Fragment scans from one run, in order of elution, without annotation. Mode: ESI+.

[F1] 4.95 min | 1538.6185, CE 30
71.0731;5.2%|71.0857;2.9%|81.0700;7.9%|83.0856;2.9%|86.0965;41.1%|86.7242;3.7%|95.0855;8.8%|109.1012;4.2%|146.9817;87.5%|184.0734;7.7%|198.0890;6.4%|304.2065;3.5%|465.2382;4.5%|575.5031;17.2%|576.5068;2.7%|597.4846;58.0%|598.4884;12.8%|721.4779;36.3%|722.4858;6.3%|772.5817;3.7%|780.5514;100.0%|781.5535;23.2%

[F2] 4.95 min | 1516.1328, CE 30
86.0965;9.7%|124.9999;5.3%|184.0734;100.0%|758.5690;24.5%|1516.1307;7.2%

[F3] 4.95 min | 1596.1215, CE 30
86.0966;8.7%|125.0003;4.7%|184.0734;100.0%|185.0771;7.0%|304.2261;2.7%|758.5693;11.8%|759.5707;11.9%

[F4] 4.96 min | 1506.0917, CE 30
86.0964;8.8%|124.9998;4.0%|184.0733;100.0%|185.0769;6.4%|304.2175;2.1%|758.5704;10.4%|759.5711;7.8%

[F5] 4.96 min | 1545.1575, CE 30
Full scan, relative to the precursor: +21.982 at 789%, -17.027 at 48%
86.0964;13.4%|124.9998;7.1%|184.0733;100.0%|185.0768;16.7%|186.0777;6.2%|759.5750;4.2%|760.5739;3.6%|785.5861;3.5%|786.5925;3.6%|1545.1549;7.1%

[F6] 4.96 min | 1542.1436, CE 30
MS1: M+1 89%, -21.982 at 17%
86.0964;10.9%|124.9998;5.7%|184.0733;100.0%|758.5688;9.2%|784.5848;9.5%|1542.1436;5.3%

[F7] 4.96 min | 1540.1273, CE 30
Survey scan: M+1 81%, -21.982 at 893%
86.0964;13.3%|124.9999;5.3%|146.9817;6.2%|184.0733;100.0%|198.0892;2.0%|597.4864;2.5%|598.4883;2.2%|758.5684;10.9%|780.5513;4.4%|781.5546;5.8%|782.5663;14.0%|1540.1244;7.8%

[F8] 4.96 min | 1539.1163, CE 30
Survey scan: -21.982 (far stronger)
71.0730;8.4%|81.0698;7.1%|86.0965;49.5%|86.8360;3.0%|95.0856;2.7%|146.9818;100.0%|184.0726;15.3%|198.0892;10.4%|304.1861;3.2%|304.2262;6.6%|465.2378;3.0%|575.5021;17.9%|576.5073;13.7%|597.4858;53.2%|598.4886;40.1%|712.6254;2.6%|721.4778;35.1%|722.4804;25.1%|772.5857;2.8%|780.5517;98.6%|781.5537;88.4%|1539.1221;23.8%

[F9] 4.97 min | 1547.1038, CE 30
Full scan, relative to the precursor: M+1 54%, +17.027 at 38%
86.0964;12.9%|124.9998;4.7%|146.9816;2.0%|184.0733;100.0%|185.0766;11.1%|186.0777;4.2%|758.5683;8.9%|759.5729;8.8%

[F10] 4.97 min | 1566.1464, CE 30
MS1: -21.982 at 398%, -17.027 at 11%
86.0964;13.1%|124.9999;5.8%|146.9816;3.1%|184.0733;100.0%|758.5691;8.4%|782.5643;4.1%|784.5844;3.5%|808.5842;10.1%|1566.1447;7.5%

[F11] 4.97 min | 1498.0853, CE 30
86.0964;7.2%|124.9999;4.1%|184.0733;100.0%|758.5693;25.5%

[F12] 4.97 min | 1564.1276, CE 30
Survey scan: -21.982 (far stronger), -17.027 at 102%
71.0729;8.3%|81.0699;8.3%|83.0856;2.7%|86.0964;48.6%|86.7247;2.7%|95.0855;7.3%|109.1014;2.9%|146.9816;84.7%|184.0730;26.6%|198.0890;9.4%|304.2224;6.9%|575.5022;10.5%|597.4851;30.2%|601.5190;10.9%|623.4993;34.5%|721.4761;23.2%|747.4937;24.7%|780.5509;100.0%|782.5707;2.9%|806.5664;92.3%|1550.9717;2.8%|1564.1323;29.3%

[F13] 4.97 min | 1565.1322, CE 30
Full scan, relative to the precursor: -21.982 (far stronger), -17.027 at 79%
71.0731;4.3%|81.0699;4.5%|86.0964;43.4%|146.9817;100.0%|184.0734;21.5%|198.0881;9.6%|304.2209;7.3%|575.5034;7.6%|597.4846;21.9%|598.4852;12.3%|601.5171;8.2%|623.5038;21.5%|624.5062;17.0%|721.4825;17.4%|722.4772;12.9%|747.4843;13.7%|748.4900;11.4%|780.5511;40.9%|781.5548;40.8%|806.5676;44.5%|807.5694;47.2%|1565.1345;23.1%

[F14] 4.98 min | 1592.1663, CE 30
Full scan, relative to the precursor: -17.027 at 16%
86.0964;14.4%|124.9999;7.6%|184.0733;100.0%|185.0770;6.1%|758.5654;2.0%|784.5822;3.6%|785.5882;3.5%|808.5831;4.2%|809.5894;3.2%

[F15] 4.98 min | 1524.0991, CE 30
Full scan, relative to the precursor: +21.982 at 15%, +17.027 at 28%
86.0964;8.2%|124.9999;4.0%|184.0733;100.0%|784.5856;22.4%

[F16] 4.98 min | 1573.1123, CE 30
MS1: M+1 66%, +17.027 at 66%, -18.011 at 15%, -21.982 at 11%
86.0965;10.9%|124.9997;5.7%|184.0734;100.0%|185.0768;14.9%|186.0779;6.6%|304.2195;2.7%|784.5834;7.7%|785.5909;7.9%|786.5862;3.6%|787.5925;2.6%

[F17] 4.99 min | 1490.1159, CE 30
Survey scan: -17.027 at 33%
86.0964;13.4%|124.9995;5.4%|184.0733;100.0%|304.2273;2.3%|732.5509;10.0%|758.5679;10.0%|1490.1278;6.1%

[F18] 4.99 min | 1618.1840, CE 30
86.0965;12.1%|124.9998;6.6%|184.0734;100.0%|185.0771;5.8%|784.5859;5.7%|785.5859;5.6%|834.5983;5.1%|835.6031;5.5%

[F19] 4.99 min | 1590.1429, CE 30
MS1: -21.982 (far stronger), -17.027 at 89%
71.0729;3.9%|81.0699;7.3%|86.0965;36.7%|89.6149;2.3%|95.0854;5.8%|146.9818;68.7%|184.0737;12.7%|198.0887;7.4%|304.1969;2.3%|601.5173;16.6%|623.5010;60.1%|747.4932;34.6%|798.6038;4.1%|806.5671;100.0%|1590.1355;10.6%

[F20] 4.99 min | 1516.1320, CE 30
86.0965;12.1%|124.9997;5.3%|184.0734;100.0%|732.5551;6.6%|758.5684;8.6%|784.5845;6.8%|1516.1320;6.1%

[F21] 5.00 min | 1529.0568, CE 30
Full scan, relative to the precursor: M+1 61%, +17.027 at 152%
71.0858;6.7%|81.0699;18.6%|85.1014;7.9%|85.7385;4.3%|86.0965;8.6%|91.0543;8.3%|93.0698;7.4%|95.0855;17.1%|105.0701;5.0%|109.1009;7.4%|119.0862;4.6%|184.0735;89.3%|185.0767;8.6%|210.0759;4.3%|304.2029;22.0%|313.2740;34.7%|314.2776;8.2%|338.8582;4.9%|599.5034;100.0%|600.5056;73.0%|712.2994;7.6%|921.3430;4.2%

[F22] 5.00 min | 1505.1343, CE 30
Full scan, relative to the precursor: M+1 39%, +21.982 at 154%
86.0965;10.3%|125.0000;5.7%|184.0733;100.0%|185.0767;5.8%|720.5516;6.8%|721.5598;6.1%|784.5871;6.3%|785.5884;7.8%|1505.1301;8.6%

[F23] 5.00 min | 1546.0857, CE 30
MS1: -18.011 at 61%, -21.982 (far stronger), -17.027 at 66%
86.0965;16.3%|125.0000;6.0%|146.9818;23.5%|184.0733;100.0%|185.0770;13.5%|186.0780;6.5%|304.2158;2.3%|601.5196;5.5%|623.5010;18.8%|747.4931;12.2%|758.5670;2.5%|760.5734;2.3%|762.5993;3.6%|784.5817;3.0%|785.5835;2.0%|786.5891;3.0%|787.5900;2.2%|806.5666;42.3%

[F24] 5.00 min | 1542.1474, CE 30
86.0965;11.2%|124.9998;5.9%|184.0733;100.0%|758.5690;8.4%|784.5847;8.6%|1542.1448;5.2%

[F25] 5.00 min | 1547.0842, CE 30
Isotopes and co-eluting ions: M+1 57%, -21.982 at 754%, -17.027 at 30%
81.0701;2.9%|86.0964;25.6%|95.0854;2.6%|124.9999;5.3%|146.9817;47.4%|184.0734;100.0%|185.0766;9.3%|186.0774;2.2%|304.2100;8.2%|601.5165;2.3%|602.5239;4.7%|623.5015;24.3%|624.5049;21.4%|712.4898;2.2%|747.4904;16.5%|748.4991;12.8%|759.5764;2.2%|762.5953;2.8%|784.5780;2.5%|785.5977;4.6%|806.5648;46.8%|807.5698;48.2%

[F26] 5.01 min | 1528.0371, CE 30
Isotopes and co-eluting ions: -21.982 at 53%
71.0854;2.9%|79.0540;2.4%|81.0699;4.7%|86.0965;12.8%|91.0545;3.7%|93.0702;3.2%|95.0855;3.8%|164.0088;3.3%|184.0732;100.0%|185.0767;14.9%|186.0786;5.0%|247.2490;2.5%|304.2137;15.4%|313.2734;21.3%|599.5032;85.2%|603.5289;3.4%|713.4650;3.8%|740.5220;3.1%|785.5814;3.9%|786.5908;4.2%|787.5873;4.6%|1028.7610;2.9%

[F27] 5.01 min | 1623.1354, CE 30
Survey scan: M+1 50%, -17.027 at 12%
81.9464;3.8%|86.0963;5.8%|168.0695;5.9%|184.0733;100.0%|185.0759;6.9%|275.0856;4.7%|304.2300;10.5%|413.1804;5.3%|439.2620;5.1%|784.5963;6.2%|785.5927;8.6%|891.0657;5.4%

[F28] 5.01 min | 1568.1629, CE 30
86.0965;11.8%|124.9999;6.7%|184.0733;100.0%|784.5847;23.0%|1568.1594;6.0%

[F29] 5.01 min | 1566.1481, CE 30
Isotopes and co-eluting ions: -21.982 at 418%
86.0965;12.3%|124.9999;5.2%|146.9818;2.8%|184.0734;100.0%|198.0891;2.1%|304.2155;2.5%|782.5698;8.3%|784.5859;9.2%|808.5813;2.7%|1566.1416;7.1%

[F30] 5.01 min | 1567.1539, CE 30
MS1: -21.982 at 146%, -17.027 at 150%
86.0964;12.7%|124.9999;6.5%|184.0733;100.0%|185.0768;7.0%|198.0889;2.9%|304.1936;2.4%|782.5699;6.0%|783.5732;4.7%|784.5858;6.1%|785.5863;5.3%|1567.1499;7.7%

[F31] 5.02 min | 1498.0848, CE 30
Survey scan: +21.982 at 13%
86.0966;7.6%|125.0001;3.7%|184.0733;100.0%|304.2226;2.6%|758.5685;23.9%

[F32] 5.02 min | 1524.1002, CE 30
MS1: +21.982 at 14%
86.0964;8.1%|124.9998;3.8%|184.0734;100.0%|758.5739;2.7%|784.5868;23.2%

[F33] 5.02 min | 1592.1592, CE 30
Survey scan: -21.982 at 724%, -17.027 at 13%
86.0964;17.1%|124.9998;6.9%|146.9819;5.9%|184.0733;100.0%|784.5817;6.6%|807.5729;2.7%|808.5817;9.0%|1592.1637;4.8%

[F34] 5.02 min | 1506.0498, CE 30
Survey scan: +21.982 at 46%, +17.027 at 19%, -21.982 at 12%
71.0856;3.6%|79.0542;5.3%|81.0698;13.1%|83.0856;4.4%|86.0961;11.7%|91.0542;11.2%|93.0696;4.4%|95.0852;12.1%|109.1007;11.9%|119.0855;5.3%|184.0733;100.0%|185.0765;14.0%|186.0777;4.0%|304.2159;16.8%|313.2737;18.8%|339.2884;13.8%|599.5049;38.5%|600.5059;35.6%|625.5176;43.8%|626.5228;48.0%|677.7220;3.4%|785.5897;4.1%

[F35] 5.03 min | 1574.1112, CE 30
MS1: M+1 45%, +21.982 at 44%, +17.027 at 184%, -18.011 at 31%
86.0964;17.7%|125.0003;2.2%|146.9816;20.4%|184.0732;100.0%|185.0767;7.7%|186.0775;2.6%|304.2212;7.9%|410.8881;2.1%|623.5001;6.8%|624.5032;9.9%|625.4996;3.2%|748.4937;7.0%|806.5662;13.4%|807.5703;19.9%|808.5771;17.1%|1264.5248;2.2%

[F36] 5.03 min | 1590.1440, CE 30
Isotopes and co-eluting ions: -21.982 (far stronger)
71.0729;2.5%|81.0700;2.9%|86.0963;30.1%|95.0853;2.0%|104.1621;2.1%|111.9402;2.2%|146.9817;55.9%|184.0738;21.9%|198.0884;2.3%|304.1941;8.0%|304.2339;4.6%|354.1442;2.2%|411.8333;2.5%|431.4122;2.7%|439.6147;2.4%|601.5184;15.3%|623.5016;44.8%|731.3173;2.3%|747.4927;32.4%|788.5648;2.3%|806.5665;100.0%|1482.2557;3.3%

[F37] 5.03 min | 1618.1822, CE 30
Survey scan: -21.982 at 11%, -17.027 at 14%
86.0965;11.7%|124.9997;5.5%|184.0734;100.0%|185.0769;7.0%|304.1943;3.7%|784.5809;4.3%|785.5950;5.8%|834.5959;4.8%|835.6069;7.0%

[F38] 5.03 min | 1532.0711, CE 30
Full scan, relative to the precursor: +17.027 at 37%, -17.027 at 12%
79.0540;7.5%|81.0698;11.4%|83.0854;6.8%|86.0964;3.4%|91.0541;10.9%|93.0699;8.7%|95.0855;11.6%|105.0699;3.1%|107.0854;6.2%|109.1012;5.8%|119.0855;9.4%|121.1012;7.1%|133.1009;3.1%|184.0733;45.7%|203.1792;5.6%|304.1915;3.6%|304.2304;3.1%|339.2891;28.1%|340.2936;10.7%|625.5184;100.0%|626.5223;85.8%|767.5359;3.1%

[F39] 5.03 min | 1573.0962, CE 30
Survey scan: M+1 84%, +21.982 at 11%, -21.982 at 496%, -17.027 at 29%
71.0728;3.2%|81.0696;3.9%|86.0965;40.7%|124.9996;4.7%|146.9817;57.9%|184.0733;100.0%|185.0766;17.9%|186.0783;7.9%|304.1923;5.4%|304.2322;3.4%|601.5143;9.9%|602.5166;4.6%|623.5029;30.1%|624.5092;17.7%|710.8700;3.3%|747.4912;17.3%|748.5011;13.6%|784.5837;2.9%|785.5920;4.7%|786.5814;2.9%|806.5686;55.2%|807.5695;51.9%

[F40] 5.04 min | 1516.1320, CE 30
86.0965;8.8%|124.9997;5.0%|184.0734;100.0%|732.5536;4.5%|758.5688;20.0%|784.5848;5.8%|1516.1331;7.9%

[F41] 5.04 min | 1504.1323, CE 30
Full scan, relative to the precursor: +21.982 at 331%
86.0965;11.9%|125.0000;5.9%|184.0735;100.0%|304.2162;8.1%|713.6918;2.2%|720.5566;14.2%|738.5011;2.0%|784.5823;11.8%|1504.1306;10.5%

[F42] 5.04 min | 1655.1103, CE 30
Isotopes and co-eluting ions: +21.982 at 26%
79.0542;3.1%|81.0698;8.4%|83.0855;3.2%|91.0540;3.8%|95.0855;7.7%|97.1010;3.0%|105.0699;2.3%|109.1009;3.4%|119.0854;3.6%|121.1012;2.4%|133.1007;2.5%|184.0720;3.2%|203.1795;4.0%|304.1975;10.0%|329.1121;2.4%|339.2903;25.6%|341.2542;2.3%|625.4070;3.3%|625.5183;100.0%|712.8438;2.3%|1303.0304;2.2%|1608.5156;2.1%

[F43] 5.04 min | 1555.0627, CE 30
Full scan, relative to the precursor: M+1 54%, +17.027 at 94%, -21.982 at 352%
81.0700;10.9%|83.0857;6.5%|86.0964;9.4%|91.0542;8.8%|95.0854;19.3%|120.9659;58.9%|125.0001;6.3%|146.9818;6.9%|164.0081;64.6%|184.0733;86.6%|185.0764;9.8%|304.1932;13.1%|304.2333;8.7%|339.2892;34.5%|625.5169;72.6%|626.5237;63.7%|647.5007;69.1%|648.5020;54.1%|745.4694;21.0%|746.4780;9.4%|788.5224;100.0%|789.5237;93.2%

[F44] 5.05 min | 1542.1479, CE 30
86.0964;12.0%|124.9999;5.6%|184.0733;100.0%|758.5690;13.8%|784.5850;13.5%|1542.1475;7.6%

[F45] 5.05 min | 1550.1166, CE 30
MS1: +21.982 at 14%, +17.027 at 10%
86.0964;8.5%|124.9998;4.4%|184.0733;100.0%|766.5734;3.8%|784.5849;19.3%

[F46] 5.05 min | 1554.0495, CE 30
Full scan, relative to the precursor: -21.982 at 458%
81.0700;8.2%|86.0966;17.9%|91.0544;6.4%|93.0697;7.4%|95.0856;9.2%|105.0698;5.4%|120.9662;33.8%|121.1012;6.2%|124.9998;7.1%|146.9818;7.2%|164.0081;31.4%|184.0734;100.0%|185.0776;15.0%|186.0778;7.7%|304.2083;9.3%|339.2880;20.8%|625.5184;57.7%|647.4998;61.1%|729.4792;9.5%|745.4773;16.7%|786.5852;7.6%|788.5210;95.9%

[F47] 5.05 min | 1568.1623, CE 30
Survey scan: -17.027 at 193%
86.0964;12.0%|124.9998;6.3%|184.0733;100.0%|784.5845;17.9%|1568.1631;5.3%

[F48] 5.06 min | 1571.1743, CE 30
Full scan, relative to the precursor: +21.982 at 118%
86.0965;13.2%|87.0998;2.2%|124.9998;7.2%|184.0734;100.0%|185.0769;16.7%|186.0776;6.9%|304.2226;3.2%|784.5786;2.9%|785.5866;6.8%|786.5944;5.1%

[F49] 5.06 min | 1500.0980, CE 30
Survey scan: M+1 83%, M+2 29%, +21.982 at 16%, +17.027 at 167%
86.0964;7.7%|125.0002;3.4%|184.0733;100.0%|304.1974;4.7%|784.5859;18.2%

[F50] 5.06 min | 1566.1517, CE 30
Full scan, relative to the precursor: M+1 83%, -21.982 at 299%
86.0965;10.5%|125.0001;5.9%|184.0734;100.0%|304.1991;3.0%|758.5654;6.4%|784.5835;2.0%|808.5789;6.1%

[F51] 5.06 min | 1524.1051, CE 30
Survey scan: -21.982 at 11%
86.0964;10.4%|124.9998;4.6%|184.0733;100.0%|758.5687;12.9%|766.5751;5.2%

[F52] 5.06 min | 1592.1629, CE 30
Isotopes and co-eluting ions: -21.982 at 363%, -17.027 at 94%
86.0965;12.0%|125.0002;5.6%|184.0734;100.0%|304.2270;2.5%|784.5833;9.8%|808.5841;12.1%|1592.1653;4.4%

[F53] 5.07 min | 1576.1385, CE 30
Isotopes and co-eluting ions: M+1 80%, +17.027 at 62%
86.0965;9.9%|124.9999;6.0%|184.0734;100.0%|185.0766;2.6%|766.5735;3.8%|784.5792;2.3%|810.4771;2.6%|810.5994;6.6%|1576.1449;2.4%

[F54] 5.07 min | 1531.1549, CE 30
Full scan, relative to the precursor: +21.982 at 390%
86.0966;9.7%|124.9995;4.4%|184.0734;100.0%|185.0772;7.6%|304.2188;2.9%|746.5721;5.1%|747.5703;6.0%|784.5812;5.5%|785.5859;6.5%|1531.1605;6.3%

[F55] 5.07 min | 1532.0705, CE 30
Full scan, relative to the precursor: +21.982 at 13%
79.0541;2.9%|81.0699;3.4%|83.0855;2.5%|86.0964;12.3%|91.0543;3.7%|93.0699;2.7%|95.0856;4.3%|105.0700;2.4%|109.1014;2.4%|119.0855;3.0%|121.1009;2.3%|124.9999;7.0%|184.0734;100.0%|339.2893;14.4%|625.5186;45.5%|766.5723;17.7%

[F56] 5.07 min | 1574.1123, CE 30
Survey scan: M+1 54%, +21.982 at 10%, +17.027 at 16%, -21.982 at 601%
86.0964;14.6%|124.9999;4.7%|146.9816;14.4%|184.0733;100.0%|304.2082;5.1%|623.5023;4.5%|624.5047;5.9%|748.5005;3.9%|766.5764;6.7%|806.5673;9.7%|807.5717;13.8%|808.5775;22.1%|1574.1146;3.5%

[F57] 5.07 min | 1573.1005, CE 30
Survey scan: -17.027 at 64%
71.0731;4.8%|86.0965;52.2%|93.0696;3.7%|95.0855;6.2%|124.9997;5.6%|146.9817;91.7%|184.0736;100.0%|185.0767;13.5%|186.0783;9.9%|304.1947;9.4%|601.5197;14.5%|623.5009;47.7%|624.5053;30.3%|712.9299;5.2%|747.4921;29.2%|748.4973;24.7%|784.5784;4.5%|787.5964;3.7%|788.5568;5.0%|789.5655;4.1%|806.5664;85.9%|807.5703;81.2%

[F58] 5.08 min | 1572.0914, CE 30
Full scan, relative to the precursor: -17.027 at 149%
86.0964;26.8%|87.0998;2.1%|89.6150;2.8%|125.0000;5.7%|146.9817;30.2%|184.0734;100.0%|185.0767;18.9%|186.0780;8.8%|304.1892;3.2%|601.5190;7.6%|623.5012;29.0%|747.4905;22.3%|784.5836;4.2%|785.5856;7.8%|786.5924;9.5%|787.5974;6.8%|788.5652;6.4%|806.5664;76.4%

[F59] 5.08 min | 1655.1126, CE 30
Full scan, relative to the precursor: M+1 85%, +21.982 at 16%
81.0702;3.9%|91.0542;4.1%|95.0856;7.2%|119.0856;5.4%|123.5470;3.3%|184.0734;14.5%|196.4014;3.8%|203.1785;5.7%|217.6270;3.2%|276.3081;3.4%|304.1990;17.6%|339.2903;23.8%|374.3342;3.6%|431.4886;4.0%|625.5180;100.0%|712.8232;5.6%|1458.8225;4.3%

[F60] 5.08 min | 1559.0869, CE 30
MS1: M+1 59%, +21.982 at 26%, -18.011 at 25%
86.0965;9.7%|91.0542;3.4%|124.9999;2.2%|184.0733;100.0%|185.0773;6.1%|304.2006;5.6%|339.2901;5.4%|625.5193;12.5%|626.5199;9.9%|651.5314;16.3%|652.5375;15.3%|766.5705;5.8%|767.5744;5.4%|792.5796;4.7%

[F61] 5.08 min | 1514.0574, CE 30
79.0541;3.3%|81.0697;9.1%|86.0964;8.0%|91.0542;4.7%|93.0697;5.6%|95.0853;7.0%|107.0859;3.0%|119.0854;2.7%|184.0734;100.0%|185.0769;7.7%|304.1884;2.6%|304.2276;3.0%|339.2885;8.5%|364.2606;8.1%|385.2730;18.0%|386.2775;5.4%|625.5193;22.9%|626.5205;19.8%|712.5104;2.0%|766.5665;5.7%|767.5693;9.2%

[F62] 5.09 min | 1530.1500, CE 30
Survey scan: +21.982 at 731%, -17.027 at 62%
86.0965;9.6%|124.9999;4.7%|184.0733;100.0%|746.5686;9.0%|784.5833;9.0%|1530.1530;5.9%

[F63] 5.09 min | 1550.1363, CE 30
86.0964;10.1%|124.9998;5.0%|184.0733;100.0%|766.5737;9.3%|784.5839;14.8%|1550.1490;4.6%

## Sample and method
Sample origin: Homo sapiens
Mass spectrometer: Thermo Q Exactive HF hybrid Orbitrap
Treatment: fatty acid supplementation
Genotype: HADHA knockout
Method: reversed phase C18, positive mode
Time: 6 days
Material: iPSC-derived cardiomyocytes
Mass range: highmz
Title: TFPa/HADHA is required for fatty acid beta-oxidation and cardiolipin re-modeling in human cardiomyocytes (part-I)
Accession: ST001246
